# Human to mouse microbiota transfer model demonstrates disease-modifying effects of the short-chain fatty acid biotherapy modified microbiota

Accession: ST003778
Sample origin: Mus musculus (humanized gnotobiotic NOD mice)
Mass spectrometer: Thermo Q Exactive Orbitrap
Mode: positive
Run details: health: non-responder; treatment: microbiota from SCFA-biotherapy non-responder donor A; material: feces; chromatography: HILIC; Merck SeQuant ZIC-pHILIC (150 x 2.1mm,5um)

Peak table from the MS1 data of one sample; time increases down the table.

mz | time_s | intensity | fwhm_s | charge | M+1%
180.0661 | 571 | 2.2e6 | 31 | - | -
394.1619 | 571 | 1.9e6 | 15 | - | -
268.1541 | 571 | 1.6e6 | 41 | - | -
302.1596 | 571 | 1.1e6 | 15 | - | -
213.1237 | 572 | 5.1e6 | 17 | - | -
112.0395 | 572 | 4.5e6 | 12 | - | -
396.1925 | 572 | 2.5e6 | 15 | - | -
277.0855 | 572 | 2.1e6 | 29 | - | -
390.1875 | 572 | 1.6e6 | 16 | - | -
384.1783 | 572 | 1.3e6 | 10 | - | -
385.1617 | 572 | 1.2e6 | 8 | - | -
455.1166 | 573 | 1.9e6 | 15 | - | -
427.1712 | 573 | 1.6e6 | 11 | - | -
207.0869 | 573 | 1.5e6 | 21 | - | -
385.1398 | 573 | 1.4e6 | 34 | - | -
162.1128 | 573 | 1.4e6 | 12 | - | -
312.1924 | 573 | 1.4e6 | 25 | - | -
233.1133 | 573 | 1.4e6 | 84 | - | -
481.3031 | 573 | 1.3e6 | 18 | - | -
241.0707 | 574 | 1.8e6 | 15 | - | -
210.1235 | 574 | 1.6e6 | 45 | - | -
191.1113 | 574 | 1.4e6 | 51 | - | -
367.1494 | 574 | 1.4e6 | 36 | - | -
355.1866 | 574 | 1.4e6 | 75 | - | -
323.1969 | 574 | 1.3e6 | 22 | - | -
361.1398 | 574 | 1.2e6 | 40 | - | -
159.0768 | 574 | 1.2e6 | 15 | - | -
434.1659 | 575 | 1.5e6 | 87 | - | -
342.1333 | 575 | 1.3e6 | 11 | - | -
412.1641 | 575 | 1.2e6 | 12 | - | -
397.1702 | 575 | 1.8e6 | 32 | - | -
164.0379 | 575 | 1.5e6 | 17 | - | -
381.1788 | 575 | 1.3e6 | 13 | - | -
248.1647 | 575 | 1.1e6 | 15 | - | -
359.2655 | 576 | 3.4e6 | 40 | - | -
354.1551 | 576 | 1.2e6 | 11 | - | -
290.1045 | 576 | 1.2e6 | 17 | - | -
293.1117 | 576 | 1.1e6 | 7 | - | -
254.1243 | 577 | 4.4e6 | 57 | - | -
212.1041 | 577 | 2.6e6 | 14 | - | -
